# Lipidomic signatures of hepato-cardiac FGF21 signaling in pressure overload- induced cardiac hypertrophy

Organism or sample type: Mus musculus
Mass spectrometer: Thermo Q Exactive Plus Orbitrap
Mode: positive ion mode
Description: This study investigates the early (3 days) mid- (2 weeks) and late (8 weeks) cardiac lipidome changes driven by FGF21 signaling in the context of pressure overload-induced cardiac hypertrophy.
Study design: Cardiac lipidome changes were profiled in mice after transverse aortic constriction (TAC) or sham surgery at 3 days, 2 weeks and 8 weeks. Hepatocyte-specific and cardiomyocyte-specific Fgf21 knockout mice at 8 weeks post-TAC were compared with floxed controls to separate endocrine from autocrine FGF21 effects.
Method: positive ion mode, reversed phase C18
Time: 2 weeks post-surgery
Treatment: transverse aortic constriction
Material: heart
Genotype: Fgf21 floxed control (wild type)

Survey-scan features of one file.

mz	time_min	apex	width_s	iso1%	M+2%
899.646	5.90	1.3e5	10	49	-
794.057	5.90	1.1e5	6	-	-
242.258	5.90	1.0e5	50	-	-
783.283	5.90	9.9e4	11	-	-
781.851	5.90	9.1e4	6	-	-
748.541	5.90	7.5e4	7	-	-
184.073	5.93	1.9e6	8	-	-
171.149	5.93	6.3e5	27	-	-
760.564	5.93	3.1e5	15	44	-
760.585	5.93	2.9e5	10	58	-
195.766	5.93	2.6e5	8	-	-
810.525	5.93	2.4e5	11	52	-
394.035	5.93	2.1e5	7	-	-
195.763	5.93	1.2e5	8	-	-
185.983	5.93	1.2e5	52	-	-
772.489	5.93	1.1e5	7	-	-
196.133	5.93	8.2e4	23	-	-
483.408	5.93	7.7e4	5	-	-
790.556	5.94	4.6e5	7	53	-
801.540	5.94	2.0e5	5	-	-
810.600	5.94	2.0e5	16	-	-
1201.808	5.94	1.5e5	7	115	-
885.493	5.94	1.4e5	13	-	-
852.611	5.94	1.2e5	8	64	-
599.503	5.94	9.8e4	8	-	-
603.525	5.94	9.4e4	8	-	-
866.521	5.94	9.0e4	9	-	-
1004.759	5.94	7.9e4	8	-	-
722.576	5.94	7.6e4	6	-	-
742.575	5.96	2.5e5	11	49	-
838.537	5.96	2.5e5	7	58	-
805.049	5.96	1.9e5	9	-	-
1195.330	5.96	1.5e5	7	171	-
850.593	5.96	8.1e4	9	-	-
781.839	5.96	7.9e4	7	-	-
782.848	5.96	7.7e4	5	-	-
884.494	5.96	7.4e4	13	-	-
614.483	5.96	7.4e4	47	-	-
714.507	5.98	1.1e6	8	46	11
722.512	5.98	1.7e5	12	51	-
872.539	5.98	1.5e5	10	-	-
438.378	5.98	1.4e5	55	-	-
915.677	5.98	1.3e5	18	64	-
183.078	5.98	8.8e4	48	-	-
582.472	5.99	2.1e6	6	37	6
840.621	5.99	1.8e6	19	53	14
820.523	5.99	5.0e5	14	47	-
851.634	5.99	3.8e5	7	54	17
426.320	5.99	2.4e5	7	74	-
827.610	5.99	1.6e5	16	-	-
660.488	5.99	8.2e4	52	-	-
886.494	5.99	8.1e4	13	-	-
802.043	5.99	7.5e4	10	-	-
844.583	6.01	5.6e5	19	-	-
764.558	6.01	5.2e5	8	-	-
195.122	6.01	1.8e5	10	-	-
1024.676	6.01	8.9e4	7	-	-
554.477	6.01	8.8e4	5	-	-
270.315	6.03	9.4e4	48	-	-
889.529	6.03	7.8e4	10	-	-
388.268	6.04	1.0e5	15	-	-
836.615	6.04	1.0e5	8	-	-
751.583	6.06	1.8e6	6	41	10
788.556	6.06	1.5e6	10	46	-
376.294	6.06	7.9e5	8	51	-
184.073	6.06	7.6e5	7	-	-
786.503	6.06	6.9e5	9	57	-
836.518	6.06	2.3e5	8	47	-
745.585	6.06	1.3e5	7	42	-
396.331	6.06	1.0e5	51	-	-
865.642	6.06	8.8e4	5	-	-
208.133	6.06	8.7e4	30	-	-
318.315	6.06	8.4e4	49	-	-
556.441	6.06	7.6e4	28	-	-
808.484	6.06	7.4e4	6	-	-
623.503	6.07	2.3e5	8	-	-
760.489	6.07	1.5e5	8	42	-
691.575	6.07	1.2e5	8	-	-
890.638	6.07	9.5e4	10	-	-
908.616	6.07	8.1e4	7	-	-
416.372	6.07	8.0e4	26	-	-
777.612	6.10	1.5e5	10	-	-
778.575	6.10	1.0e5	5	-	-
362.253	6.10	9.1e4	49	-	-
353.291	6.12	3.3e5	9	49	-
239.148	6.12	2.0e5	59	-	-
911.647	6.12	9.2e4	8	63	-
870.602	6.12	7.5e4	9	-	-
186.058	6.14	6.1e5	55	-	-
195.122	6.14	1.6e5	8	-	-
226.180	6.14	1.0e5	49	-	-
320.206	6.14	8.7e4	14	-	-
814.603	6.16	3.8e5	6	-	-
589.518	6.16	3.4e5	9	-	-
877.641	6.16	2.2e5	6	46	-
178.122	6.16	1.9e5	51	-	-
228.195	6.16	1.3e5	49	-	-
176.128	6.16	9.7e4	51	-	-
364.232	6.16	9.5e4	51	-	-
362.216	6.16	9.3e4	28	-	-
302.304	6.16	9.1e4	49	-	-
418.279	6.16	8.9e4	49	-	-
889.624	6.16	7.5e4	12	-	-
184.169	6.16	7.3e4	26	-	-
882.599	6.17	2.1e6	10	60	17
601.518	6.17	1.3e6	7	38	9
740.559	6.17	1.2e6	14	50	-
812.519	6.17	5.1e5	6	58	-
563.502	6.17	4.5e5	6	32	-
851.589	6.17	3.8e5	6	-	-
714.543	6.17	3.7e5	11	40	-
339.288	6.17	3.1e5	11	-	-
882.578	6.17	2.7e5	6	52	-
865.604	6.17	2.7e5	6	-	-
798.503	6.17	2.5e5	9	54	-
824.541	6.17	2.4e5	5	-	-
802.607	6.17	2.3e5	5	-	-
838.570	6.17	1.9e5	6	37	-
649.518	6.17	1.8e5	7	54	-
752.543	6.17	1.8e5	5	-	-
841.570	6.17	1.6e5	9	-	-
460.268	6.17	1.4e5	16	-	-
849.547	6.17	1.2e5	9	-	-
836.540	6.17	1.1e5	4	-	-
446.310	6.17	8.8e4	30	-	-
512.415	6.17	8.6e4	29	-	-
390.284	6.17	7.4e4	15	-	-
385.273	6.20	1.8e6	7	23	-
584.297	6.20	1.4e6	7	25	-
820.582	6.20	1.3e6	12	47	-
823.558	6.20	1.0e6	5	-	-
566.287	6.20	8.6e5	5	-	-
789.590	6.20	8.5e5	5	-	-
762.505	6.20	4.7e5	5	54	-
845.587	6.20	3.0e5	19	-	-
625.519	6.20	2.8e5	11	-	-
627.535	6.20	1.8e5	7	-	-
290.268	6.20	1.5e5	11	-	-
424.362	6.20	1.5e5	51	-	-
486.355	6.20	1.3e5	50	-	-
360.237	6.20	1.2e5	15	-	-
844.520	6.24	6.3e5	6	-	-
440.357	6.24	1.6e5	55	-	-
560.901	6.27	5.4e5	11	-	-
201.763	6.30	1.5e6	7	-	-
806.814	6.30	1.3e6	5	81	-
805.815	6.32	1.3e6	13	-	-
811.580	6.32	1.3e6	9	-	-
716.558	6.32	6.8e5	20	-	-
188.108	6.32	4.2e5	9	-	-
805.575	6.35	8.6e5	9	-	-
911.560	6.35	8.5e5	10	-	-
520.508	6.35	6.0e5	14	-	-
202.016	6.35	4.9e5	8	-	-
764.557	6.36	1.7e6	12	38	-
201.514	6.36	4.1e5	12	-	-
226.120	6.36	2.7e5	16	-	-
829.554	6.42	1.3e6	10	-	-
718.537	6.42	7.0e5	8	-	-
718.517	6.42	5.0e5	7	-	-
637.478	6.44	3.4e5	11	-	-
204.975	6.44	1.3e5	13	-	-
814.572	6.46	2.3e5	10	-	-
723.515	6.48	1.9e5	6	-	-
790.538	6.50	1.1e6	9	-	-
781.558	6.50	4.9e5	13	-	-
802.542	6.50	3.4e5	7	-	-
802.575	6.50	3.3e5	14	-	-
717.562	6.50	2.3e5	8	-	-
238.227	6.50	1.7e5	15	-	-
204.980	6.50	1.4e5	8	-	-
205.105	6.50	1.2e5	7	-	-
208.268	6.50	1.2e5	7	-	-
205.099	6.50	8.0e4	5	-	-
854.563	6.51	1.6e6	10	50	16
577.518	6.51	4.8e5	10	48	-
204.854	6.51	4.3e5	11	-	-
829.535	6.51	3.7e5	6	-	-
814.535	6.51	3.6e5	9	-	-
815.540	6.51	3.1e5	7	-	-
844.522	6.51	2.9e5	9	-	-
204.852	6.51	2.5e5	9	-	-
204.977	6.51	2.5e5	8	-	-
796.576	6.51	2.3e5	5	-	-
758.557	6.51	2.1e5	10	-	-
204.983	6.51	2.0e5	10	-	-
776.525	6.51	2.0e5	6	-	-
239.148	6.51	1.8e5	17	-	-
514.534	6.51	1.7e5	14	-	-
158.154	6.51	1.6e5	15	-	-
172.189	6.51	1.5e5	14	-	-
205.104	6.51	9.6e4	9	-	-
614.483	6.51	7.6e4	10	-	-
690.544	6.54	2.4e5	15	-	-
440.357	6.54	2.1e5	9	-	-
811.587	6.54	1.8e5	6	-	-
208.270	6.54	1.7e5	7	-	-
300.201	6.54	1.5e5	13	-	-
228.232	6.54	1.3e5	17	-	-
396.331	6.54	9.9e4	15	-	-
196.133	6.54	7.6e4	15	-	-
482.404	6.56	1.4e5	17	-	-
214.227	6.56	1.3e5	14	-	-
752.521	6.57	9.0e5	11	51	-
171.149	6.57	5.8e5	9	-	-
735.572	6.57	2.7e5	5	-	-
794.598	6.57	2.0e5	12	-	-
178.122	6.57	1.5e5	10	-	-
572.436	6.57	1.5e5	12	-	-
152.070	6.57	1.0e5	16	-	-
330.249	6.57	9.6e4	10	-	-
183.101	6.57	8.9e4	9	-	-
496.420	6.57	8.9e4	8	-	-
205.337	6.57	8.7e4	6	-	-
205.335	6.57	8.5e4	8	-	-
404.264	6.57	8.3e4	10	-	-
651.534	6.59	1.9e6	16	54	12
167.154	6.59	1.7e6	52	-	-
659.492	6.59	8.9e5	12	69	-
439.996	6.59	4.1e5	12	81	-
672.496	6.59	1.9e5	8	48	-
706.585	6.59	1.8e5	11	-	-
616.463	6.59	1.2e5	9	-	-
270.315	6.59	9.4e4	13	-	-
458.471	6.59	8.8e4	10	-	-
328.196	6.59	8.2e4	9	-	-
420.318	6.59	8.1e4	5	-	-
288.180	6.59	8.0e4	7	-	-
432.279	6.59	7.4e4	13	-	-
890.638	6.60	9.4e5	12	61	-
774.544	6.60	4.9e5	8	-	-
831.554	6.60	3.4e5	14	-	-
796.578	6.60	2.2e5	5	-	-
938.664	6.60	1.6e5	5	-	-
388.253	6.60	1.5e5	11	-	-
876.623	6.60	1.4e5	7	-	-
173.201	6.60	1.2e5	13	-	-
486.355	6.60	9.6e4	10	-	-
226.180	6.60	9.5e4	7	-	-
360.237	6.60	7.7e4	9	-	-
169.170	6.62	1.3e6	25	-	-
793.593	6.62	1.0e6	20	-	-
858.523	6.62	7.0e5	10	52	-
923.648	6.62	4.9e5	12	66	-
747.543	6.62	3.3e5	11	65	-
589.518	6.62	2.9e5	12	51	-
816.553	6.62	2.7e5	10	71	-
153.138	6.62	2.5e5	9	-	-
661.528	6.62	2.3e5	7	54	-
484.384	6.62	1.8e5	18	-	-
162.076	6.62	1.6e5	21	-	-
210.196	6.62	1.3e5	15	-	-
777.524	6.62	1.3e5	5	-	-
751.572	6.62	1.2e5	7	-	-
424.362	6.62	1.1e5	15	-	-
394.352	6.62	1.0e5	9	-	-
153.091	6.62	8.7e4	13	-	-
804.592	6.64	8.1e5	13	39	-
865.625	6.64	7.2e5	14	-	-
809.561	6.64	5.2e5	4	-	-
702.507	6.64	2.4e5	8	-	-
1317.974	6.64	1.9e5	8	64	-
890.615	6.64	1.9e5	10	-	-
240.243	6.64	1.8e5	17	-	-
152.107	6.64	1.4e5	23	-	-
754.531	6.64	1.3e5	12	-	-
864.602	6.64	1.2e5	9	-	-
791.710	6.64	1.2e5	8	-	-
865.604	6.64	1.1e5	6	-	-
651.481	6.64	1.0e5	7	-	-
224.128	6.66	1.7e6	16	11	-
850.605	6.66	4.3e5	9	-	-
186.058	6.66	4.2e5	17	-	-
536.165	6.66	3.3e5	8	-	-
338.341	6.66	2.1e5	9	-	-
195.122	6.66	1.7e5	6	-	-
824.616	6.66	1.1e5	6	-	-
242.284	6.66	1.1e5	13	-	-
170.096	6.66	9.5e4	14	-	-
274.164	6.66	7.5e4	9	-	-
830.549	6.67	6.3e5	16	-	-
740.558	6.67	3.8e5	11	42	-
790.607	6.67	2.6e5	7	-	-
274.273	6.67	2.5e5	37	-	-
774.580	6.67	2.0e5	15	-	-
228.195	6.67	1.3e5	9	-	-
305.303	6.67	1.1e5	12	-	-
230.247	6.67	9.5e4	8	-	-
332.206	6.67	8.8e4	6	-	-
156.138	6.67	8.5e4	10	-	-
795.573	6.70	1.1e6	22	77	-
932.620	6.70	9.4e5	9	70	-
752.559	6.70	9.3e5	9	45	-
818.604	6.70	8.7e5	9	52	-
911.575	6.70	7.9e5	14	49	-
884.615	6.70	5.7e5	10	40	-
194.117	6.70	4.0e5	18	-	-
862.557	6.70	3.4e5	13	61	-
792.715	6.70	3.0e5	13	-	-
460.268	6.70	1.3e5	10	-	-
180.138	6.70	1.1e5	17	-	-
362.217	6.70	9.7e4	8	-	-
341.304	6.74	1.1e6	10	-	-
645.544	6.74	7.7e5	12	40	-
583.323	6.74	5.9e5	8	-	-
946.637	6.74	4.8e5	9	-	-
974.667	6.74	4.3e5	8	-	-
988.683	6.74	3.8e5	7	-	-
361.273	6.74	3.7e5	12	-	-
872.680	6.74	3.4e5	6	-	-
603.292	6.74	3.0e5	8	-	-
778.538	6.74	3.0e5	11	-	-
163.075	6.74	2.5e5	56	-	-
840.621	6.77	1.7e6	13	63	-
624.475	6.77	4.8e5	13	43	-
1496.065	6.77	4.3e5	11	-	-
899.646	6.77	2.7e5	11	-	-
193.366	6.81	1.2e6	9	-	-
195.767	6.81	9.9e5	9	-	-
193.364	6.81	7.6e5	9	-	-
193.489	6.81	6.8e5	9	-	-
195.764	6.81	6.3e5	9	-	-
623.458	6.81	4.5e5	8	-	-
783.279	6.81	4.5e5	8	44	-
798.539	6.81	3.9e5	11	63	-
193.617	6.81	3.0e5	7	-	-
851.608	6.81	2.5e5	11	78	-
787.506	6.81	2.4e5	16	-	-
755.605	6.81	2.4e5	18	-	-
193.615	6.81	2.3e5	9	-	-
191.254	6.81	2.3e5	9	-	-
193.612	6.81	2.0e5	7	-	-
175.123	6.81	1.9e5	19	-	-
851.626	6.84	1.8e6	11	58	19
653.550	6.84	1.6e6	9	57	-
865.641	6.84	1.4e6	9	42	-
930.604	6.84	1.3e6	7	68	-
623.480	6.84	1.2e6	9	24	17
193.494	6.84	5.6e5	7	-	-
913.578	6.84	4.6e5	11	-	-
781.844	6.84	4.4e5	9	-	-
193.491	6.84	4.3e5	8	-	-
193.487	6.84	3.9e5	9	-	-
879.656	6.84	3.9e5	8	-	-
840.573	6.84	3.6e5	8	-	-
763.826	6.84	2.7e5	8	-	-
765.212	6.84	2.4e5	9	-	-
764.767	6.84	1.9e5	9	-	-
279.158	6.84	1.9e5	30	-	-
178.159	6.87	1.5e5	33	-	-
768.591	6.88	1.9e6	13	-	-
804.551	6.88	1.0e6	17	46	-
866.624	6.88	9.4e5	7	74	-
786.503	6.88	6.0e5	15	-	-
818.565	6.88	5.0e5	12	-	-
728.522	6.88	4.1e5	7	-	-
198.976	6.88	2.6e5	6	-	-
662.571	6.88	1.7e5	15	-	-
760.528	6.89	2.1e6	9	56	11
198.854	6.89	4.4e5	9	-	-
551.503	6.89	4.4e5	9	-	-
850.558	6.89	3.6e5	14	-	-
800.579	6.89	3.1e5	8	-	-
150.127	6.92	2.6e5	28	-	-
769.594	6.94	1.1e6	15	26	-
198.851	6.94	2.4e5	9	-	-
186.058	6.94	2.0e5	7	-	-
812.515	6.97	5.6e5	8	75	-
754.573	6.97	4.7e5	8	-	-
202.271	6.97	2.7e5	6	-	-
202.269	6.97	1.7e5	7	-	-
371.315	6.97	1.5e5	7	-	-
774.542	7.00	2.1e6	10	60	16
877.640	7.00	1.6e6	9	49	-
880.568	7.00	1.2e6	8	37	-
891.658	7.00	1.0e6	10	71	-
736.584	7.00	8.5e5	9	-	-
717.590	7.00	4.2e5	8	-	-
804.587	7.00	3.1e5	9	-	-
700.571	7.03	7.7e5	7	-	-
752.522	7.03	4.2e5	7	-	-
193.574	7.03	2.4e5	11	-	-
1463.148	7.06	5.6e5	11	-	-
193.576	7.06	4.6e5	7	-	-
339.289	7.06	4.3e5	12	-	-
195.744	7.06	2.6e5	11	-	-
193.706	7.06	1.9e5	10	-	-
649.489	7.09	6.1e5	13	-	-
757.883	7.09	5.5e5	10	-	-
193.578	7.09	4.9e5	7	-	-
817.624	7.09	4.3e5	14	-	-
729.525	7.09	3.7e5	23	-	-
658.540	7.09	2.9e5	59	-	-
226.120	7.09	2.5e5	38	-	-
189.766	7.12	1.4e6	8	-	-
832.566	7.12	1.2e6	6	-	-
759.251	7.12	7.4e5	9	-	-
193.701	7.12	4.9e5	9	-	-
721.558	7.12	4.2e5	13	-	-
193.830	7.12	2.6e5	4	-	-
